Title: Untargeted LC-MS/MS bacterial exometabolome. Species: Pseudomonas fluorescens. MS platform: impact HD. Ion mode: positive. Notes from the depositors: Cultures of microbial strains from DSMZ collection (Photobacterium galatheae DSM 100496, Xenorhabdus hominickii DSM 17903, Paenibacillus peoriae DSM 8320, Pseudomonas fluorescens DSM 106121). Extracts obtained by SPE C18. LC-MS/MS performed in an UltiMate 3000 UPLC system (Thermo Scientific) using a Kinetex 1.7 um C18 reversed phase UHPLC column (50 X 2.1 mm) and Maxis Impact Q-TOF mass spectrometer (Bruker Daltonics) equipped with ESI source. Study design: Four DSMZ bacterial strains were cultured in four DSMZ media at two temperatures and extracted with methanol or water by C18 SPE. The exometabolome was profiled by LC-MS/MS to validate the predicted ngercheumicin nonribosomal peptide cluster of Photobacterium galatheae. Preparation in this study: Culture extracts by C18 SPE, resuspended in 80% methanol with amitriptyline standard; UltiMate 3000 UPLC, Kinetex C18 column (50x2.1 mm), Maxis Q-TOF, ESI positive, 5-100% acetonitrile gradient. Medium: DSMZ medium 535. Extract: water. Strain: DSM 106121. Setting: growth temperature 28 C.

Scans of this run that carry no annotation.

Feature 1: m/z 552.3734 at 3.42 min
HIGH (over 50%)	211.1185	229.1311
MID (15 to 50%)	183.1196
LOW (up to 15%)	70.0131	86.0489	184.1230	212.1215	230.1347	306.2005	324.2133	325.2159	342.2266	439.2839	552.3733

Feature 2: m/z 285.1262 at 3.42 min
HIGH (over 50%)	140.9934
MID (15 to 50%)	112.9927
LOW (up to 15%)	67.9601	84.9910	87.0081	109.0586	113.9755	126.0868	127.0741	141.9774	144.0076	144.1014	221.1064	239.1135

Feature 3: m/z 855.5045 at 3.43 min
HIGH (over 50%)	360.1802
MID (15 to 50%)	298.1595	361.1842	397.2353	496.3091
LOW (up to 15%)	186.0955	229.1331	263.1186	284.1064	296.1789	398.2338	468.3141	497.3128	855.5027

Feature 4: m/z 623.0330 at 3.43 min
HIGH (over 50%)	540.0035	623.0317
MID (15 to 50%)	475.9871	477.9828	558.0146
LOW (up to 15%)	229.1307	331.9417	351.9463	393.9597	413.9674	415.9650	455.9785	457.9778	541.0074

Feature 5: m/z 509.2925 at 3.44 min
HIGH (over 50%)	138.0910	237.1738	509.2946
MID (15 to 50%)	238.1744	265.1711	394.2192
LOW (up to 15%)	70.0123	110.0294	120.0405	129.0641	139.0952	227.0745	297.1645	366.2223

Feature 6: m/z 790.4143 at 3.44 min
HIGH (over 50%)	229.1306	383.2164	790.4135
MID (15 to 50%)	70.0119	86.0484	129.0639	136.0384	155.0466	186.0957	217.1054	227.0777	230.0877	284.1076	384.2202

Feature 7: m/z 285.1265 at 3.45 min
HIGH (over 50%)	140.9931
MID (15 to 50%)	112.9927
LOW (up to 15%)	67.0043	67.9602	84.9927	87.9919	109.0582	126.0904	127.0731	141.9773	141.9948	143.9927	239.1185	267.1131

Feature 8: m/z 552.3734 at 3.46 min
HIGH (over 50%)	211.1181	229.1311
MID (15 to 50%)	183.1199	230.1345
LOW (up to 15%)	70.0131	86.0489	184.1225	212.1224	306.2034	324.2133	342.2252	421.2727	439.2842	552.3724

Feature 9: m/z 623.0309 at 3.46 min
HIGH (over 50%)	540.0031	623.0318
MID (15 to 50%)	393.9611	475.9879	477.9827	558.0150
LOW (up to 15%)	289.9265	331.9385	351.9460	413.9664	415.9652	455.9820	457.9776	541.0092

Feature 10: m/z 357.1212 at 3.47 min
HIGH (over 50%)	154.1247	243.1486
MID (15 to 50%)	197.1363
LOW (up to 15%)	86.0499	98.0516	104.9899	110.0295	112.0707	116.9476	144.0091	163.0434	211.1549	239.1523	315.1099

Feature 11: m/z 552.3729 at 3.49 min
HIGH (over 50%)	229.1311
MID (15 to 50%)	183.1205	211.1182
LOW (up to 15%)	70.0132	86.0481	144.0089	184.1234	212.1217	230.1354	306.2013	324.2132	342.2245	439.2841	552.3721

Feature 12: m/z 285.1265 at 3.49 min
HIGH (over 50%)	140.9937
LOW (up to 15%)	67.0013	94.9781	109.0595	110.0301	112.9932	126.0877	127.0713	141.9754	143.9937	159.0553	161.0216	221.1057	267.1170

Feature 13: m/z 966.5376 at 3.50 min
HIGH (over 50%)	360.1798
MID (15 to 50%)	361.1836	409.1984	508.2728
LOW (up to 15%)	230.0900	263.1192	362.1852	381.2045	410.2043	459.2541	480.2748	509.2786	607.3451	608.3467

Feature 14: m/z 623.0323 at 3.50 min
HIGH (over 50%)	540.0032	623.0318
MID (15 to 50%)	475.9885	477.9852	558.0143
LOW (up to 15%)	289.9266	331.9398	351.9494	393.9601	413.9676	415.9647	455.9807	478.9817	541.0048

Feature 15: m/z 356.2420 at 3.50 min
HIGH (over 50%)	154.1247	243.1492
MID (15 to 50%)	197.1356	211.1552
LOW (up to 15%)	86.0478	98.0518	99.0549	110.0281	155.1281	168.0712	195.0835	198.1437	239.1521	327.1761

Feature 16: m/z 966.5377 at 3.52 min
HIGH (over 50%)	360.1790
MID (15 to 50%)	361.1833	409.1984	508.2717
LOW (up to 15%)	86.0481	229.1304	230.0896	263.1191	381.2040	410.2033	480.2762	509.2739	607.3462	608.3528

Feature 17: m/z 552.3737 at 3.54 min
HIGH (over 50%)	211.1174	229.1296
MID (15 to 50%)	70.0129	86.0510	183.1200	230.1350	244.1086	479.2481
LOW (up to 15%)	84.0323	129.0639	324.2160	326.1901	358.0094	552.3702

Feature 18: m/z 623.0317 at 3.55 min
HIGH (over 50%)	540.0029	623.0323
MID (15 to 50%)	393.9602	475.9872	477.9839	558.0146
LOW (up to 15%)	289.9256	331.9403	351.9478	413.9679	415.9634	455.9805	457.9781	541.0054

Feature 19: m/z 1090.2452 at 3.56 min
HIGH (over 50%)	344.1698
MID (15 to 50%)	186.0464	186.0942	204.0598	229.1306	245.0919	274.0727	360.1796	366.1307	495.1790	583.3197	653.3615	926.5103	927.5044

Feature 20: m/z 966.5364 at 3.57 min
HIGH (over 50%)	360.1797
MID (15 to 50%)	86.0487	229.1315	230.0898	314.1540	344.1668	361.1802	409.1974	508.2715
LOW (up to 15%)	201.0962	227.0776	244.1067	245.0890	284.1059

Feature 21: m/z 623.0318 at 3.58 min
HIGH (over 50%)	540.0020	623.0331
MID (15 to 50%)	393.9593	475.9878	477.9833	558.0133
LOW (up to 15%)	331.9406	351.9466	353.9422	413.9674	415.9641	455.9804	457.9786	541.0042

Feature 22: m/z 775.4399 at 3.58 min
HIGH (over 50%)	344.1677
MID (15 to 50%)	86.0483	227.0773	230.0902	296.1819	345.1716	525.3021	583.3238	584.3243	624.3734	625.3723
LOW (up to 15%)	186.0943	199.0780	229.1327

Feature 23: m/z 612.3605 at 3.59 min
HIGH (over 50%)	254.1908
MID (15 to 50%)	255.1940	612.3610
LOW (up to 15%)	142.0503	256.2003	343.1489

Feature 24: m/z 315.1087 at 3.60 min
HIGH (over 50%)	104.9907	149.0240
MID (15 to 50%)	110.0293	150.0306
LOW (up to 15%)	98.9291	102.0122	105.9941	130.0256	147.0789	185.0514	255.0000	270.0881	292.9667	313.1717

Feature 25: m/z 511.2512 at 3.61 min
HIGH (over 50%)	227.0937	255.0916
MID (15 to 50%)	228.0974	283.0893
LOW (up to 15%)	70.0134	130.0263	142.0536	229.1037	229.1312	254.1907	256.0956	284.0945

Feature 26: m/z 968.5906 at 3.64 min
HIGH (over 50%)	473.2702
MID (15 to 50%)	397.2351	474.2728	496.3086	968.5914
LOW (up to 15%)	197.1018	296.1802	298.1596	398.2386	468.3130	475.2771	478.2960	497.3117	572.3420

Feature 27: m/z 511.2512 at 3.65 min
HIGH (over 50%)	227.0951	255.0920
MID (15 to 50%)	256.0971	283.0881
LOW (up to 15%)	70.0148	86.0488	129.0628	130.0253	138.0918	228.0996	229.1305	254.1901	284.0895	336.1441

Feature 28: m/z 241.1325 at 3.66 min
HIGH (over 50%)	98.9312	116.9457
MID (15 to 50%)	134.9593	152.9712
LOW (up to 15%)	110.0290	136.9606	139.9671	157.9806	176.9758	194.9886	223.1074

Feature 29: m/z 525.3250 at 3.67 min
HIGH (over 50%)	254.1907
MID (15 to 50%)	142.0501	255.1943
LOW (up to 15%)	227.0943	255.0912	525.3228

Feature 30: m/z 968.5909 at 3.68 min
HIGH (over 50%)	473.2705
MID (15 to 50%)	397.2335	474.2730	496.3086	968.5877
LOW (up to 15%)	298.1586	360.1811	369.2408	376.2155	398.2367	468.3083	497.3126	572.3417	593.3629

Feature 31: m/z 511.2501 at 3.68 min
HIGH (over 50%)	227.0937	255.0912
MID (15 to 50%)	138.0925	483.2762	484.2828
LOW (up to 15%)	86.0486	110.0298	195.1185	214.0673	228.0967	254.1866	256.0935	276.1195	283.0855

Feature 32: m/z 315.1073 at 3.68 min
HIGH (over 50%)	149.0246
MID (15 to 50%)	104.9903
LOW (up to 15%)	70.0135	84.0338	96.0341	97.0297	98.0518	98.9311	110.0295	129.0626	150.0300	153.0692	213.0221	230.9991

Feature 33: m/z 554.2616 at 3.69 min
HIGH (over 50%)	479.2457
MID (15 to 50%)	183.0659	207.1222	364.1756	480.2485	531.2769
LOW (up to 15%)	116.0282	227.0799	235.1228	239.1172	267.1135	336.1789	382.1857	481.2535

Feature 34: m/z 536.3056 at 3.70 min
HIGH (over 50%)	138.0911	237.1738	509.2924
MID (15 to 50%)	165.1073	227.0783	265.1703	366.2278	394.2227	510.2949
LOW (up to 15%)	139.0945	140.1052	238.1768	264.1877	395.2290

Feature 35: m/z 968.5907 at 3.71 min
HIGH (over 50%)	473.2691
MID (15 to 50%)	344.1678	397.2349	474.2734	496.3078	968.5972
LOW (up to 15%)	186.0961	230.0898	244.1066	298.1555	427.2518	475.2742	497.3141	572.3469

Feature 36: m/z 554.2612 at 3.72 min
HIGH (over 50%)	479.2450
MID (15 to 50%)	110.0307	183.0654	207.1243	364.1736	480.2411
LOW (up to 15%)	86.0487	136.0396	200.1125	211.1196	229.1338	235.1238	244.1107	531.2795

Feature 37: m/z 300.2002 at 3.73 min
HIGH (over 50%)	128.0323	142.0500
MID (15 to 50%)	100.0310	188.0627
LOW (up to 15%)	129.0354	143.0537	174.9873	254.1904	300.2023

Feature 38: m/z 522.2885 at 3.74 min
HIGH (over 50%)	124.0723	254.1894	495.2741
MID (15 to 50%)	142.0510	151.0871	223.1565	227.0774	251.1546	352.2129	380.2059	496.2774
LOW (up to 15%)	125.0741	255.1944	381.2108

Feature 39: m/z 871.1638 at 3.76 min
HIGH (over 50%)	344.1697
MID (15 to 50%)	227.0788	583.3260	584.3223	635.3486	653.3572	654.3546
LOW (up to 15%)	199.0817	228.0808	229.1315	340.1497	453.2358	455.2556	638.3564

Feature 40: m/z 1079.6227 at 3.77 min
HIGH (over 50%)	473.2703
MID (15 to 50%)	474.2719	508.2738
LOW (up to 15%)	342.1675	360.1824	376.2135	409.2007	475.2777	480.2751	509.2740	572.3438	573.3472	607.3438	608.3455

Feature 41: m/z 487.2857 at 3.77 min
HIGH (over 50%)	188.1152	215.1124	229.1104	245.1440	273.1405
MID (15 to 50%)	70.0127	132.0428	189.1183	246.1464	257.1080	374.1928
LOW (up to 15%)	230.1136	244.1019	487.2823

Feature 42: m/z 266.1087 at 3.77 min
HIGH (over 50%)	121.0360	221.0816
MID (15 to 50%)	130.0273	135.0170	144.0100	168.0496	193.0482	195.0632	210.0754	211.0961	222.0895	238.0727	238.1095	266.1100

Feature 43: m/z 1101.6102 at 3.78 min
HIGH (over 50%)	344.1697	1101.6079
MID (15 to 50%)	227.0787	345.1701	473.2694	474.2739	583.3210	926.5132
LOW (up to 15%)	199.0829	200.1139	229.1262	230.0901	475.2706	927.4988

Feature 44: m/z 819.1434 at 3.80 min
HIGH (over 50%)	201.0968	229.0951
MID (15 to 50%)	86.0486	159.0580	169.1028	197.1017	230.0890	344.1297
LOW (up to 15%)	300.1414	326.1549	345.1353	359.1433	441.1891	760.3749

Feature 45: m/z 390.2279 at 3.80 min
HIGH (over 50%)	132.0428	188.1141
MID (15 to 50%)	120.0392	277.1348
LOW (up to 15%)	110.0280	119.0333	133.0480	148.9892	189.1188	231.1250	232.1274	245.1427	273.1435	278.1365

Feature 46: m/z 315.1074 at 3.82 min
HIGH (over 50%)	104.9895	149.0242
MID (15 to 50%)	98.9295	110.0298	146.0085	150.0293	227.1325
LOW (up to 15%)	118.0080	142.0519	143.0486	170.0576	183.0481	184.0509	240.0604

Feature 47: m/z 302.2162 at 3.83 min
HIGH (over 50%)	130.0476	144.0661
MID (15 to 50%)	84.0323	126.0522	190.0785
LOW (up to 15%)	82.9991	85.0365	101.0162	102.0462	112.0334	131.0487	145.0694	256.2058	302.2155

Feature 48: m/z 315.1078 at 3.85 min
HIGH (over 50%)	104.9904	149.0252
MID (15 to 50%)	183.0485
LOW (up to 15%)	110.0295	116.9449	130.0234	142.0546	150.0244	169.0500	172.9113	194.9713	215.1151	227.1335	292.9638

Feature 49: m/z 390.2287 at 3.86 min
HIGH (over 50%)	132.0426	188.1143
MID (15 to 50%)	120.0401	231.1250	277.1338
LOW (up to 15%)	98.0515	130.0283	143.0494	159.0727	189.1168	217.1442	245.1429	273.1415	278.1413

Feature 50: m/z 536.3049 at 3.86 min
HIGH (over 50%)	138.0908	509.2925
MID (15 to 50%)	165.1065	237.1739	394.2235	510.2955
LOW (up to 15%)	116.0297	139.0928	227.0814	238.1790	265.1686	366.2288	395.2228	511.2996

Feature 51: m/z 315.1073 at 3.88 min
HIGH (over 50%)	100.0683	149.0245
MID (15 to 50%)	104.9903	110.0311
LOW (up to 15%)	84.0314	98.9327	130.0255	138.0942	142.0543	150.0273	231.0347	254.1900	269.0855	292.9648

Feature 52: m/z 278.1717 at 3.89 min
HIGH (over 50%)	105.0266	117.0290	191.0571	205.0743	218.0841	233.1093
MID (15 to 50%)	91.0077	155.0517	178.0475	179.0549	192.0629	203.0585	204.0661	278.1722

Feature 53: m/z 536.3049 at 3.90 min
HIGH (over 50%)	138.0909	509.2938
MID (15 to 50%)	165.1064	237.1731	265.1717	366.2267	394.2243	510.2974
LOW (up to 15%)	116.0297	139.0930	227.0798	238.1768	395.2263	511.3003

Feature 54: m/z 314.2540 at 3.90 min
HIGH (over 50%)	100.0676	149.0249
MID (15 to 50%)	104.9901
LOW (up to 15%)	83.9959	91.0089	101.0720	109.0220	110.0301	121.0600	130.0258	135.0768	142.0470	150.0272	183.0479

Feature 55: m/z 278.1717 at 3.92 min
HIGH (over 50%)	105.0265	117.0291	191.0571	205.0747	218.0840	233.1096
MID (15 to 50%)	91.0079	129.0311	155.0516	178.0472	179.0549	203.0587	204.0659	278.1710

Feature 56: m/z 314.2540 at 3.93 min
HIGH (over 50%)	100.0681	149.0247
MID (15 to 50%)	104.9904	150.0266
LOW (up to 15%)	84.0355	98.9328	101.0721	110.0286	116.9467	129.0651	156.0426	194.9715	292.9713	312.0970

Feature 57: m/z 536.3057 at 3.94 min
HIGH (over 50%)	509.2931
MID (15 to 50%)	138.0908	165.1059	237.1738	394.2257	510.2955
LOW (up to 15%)	194.1629	227.0756	238.1775	265.1705	366.2297	395.2310	413.2367	511.3089

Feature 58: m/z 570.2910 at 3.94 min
HIGH (over 50%)	172.0818	271.1603	428.2104	543.2798
MID (15 to 50%)	199.0954	227.0792	299.1578	400.2105	544.2822
LOW (up to 15%)	83.9966	169.1030	173.0825	272.1660	429.2106

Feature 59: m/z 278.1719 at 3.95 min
HIGH (over 50%)	91.0074	105.0268	117.0289	191.0573	205.0747	218.0837	233.1090
MID (15 to 50%)	129.0312	155.0514	178.0474	179.0553	203.0576	204.0660	278.1713

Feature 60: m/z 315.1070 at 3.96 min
HIGH (over 50%)	158.0840
MID (15 to 50%)	98.0515	104.9902	140.0708	144.0666	149.0244	204.0968	233.0905
LOW (up to 15%)	100.0680	110.0281	116.0681	150.0277	159.0872	270.2263
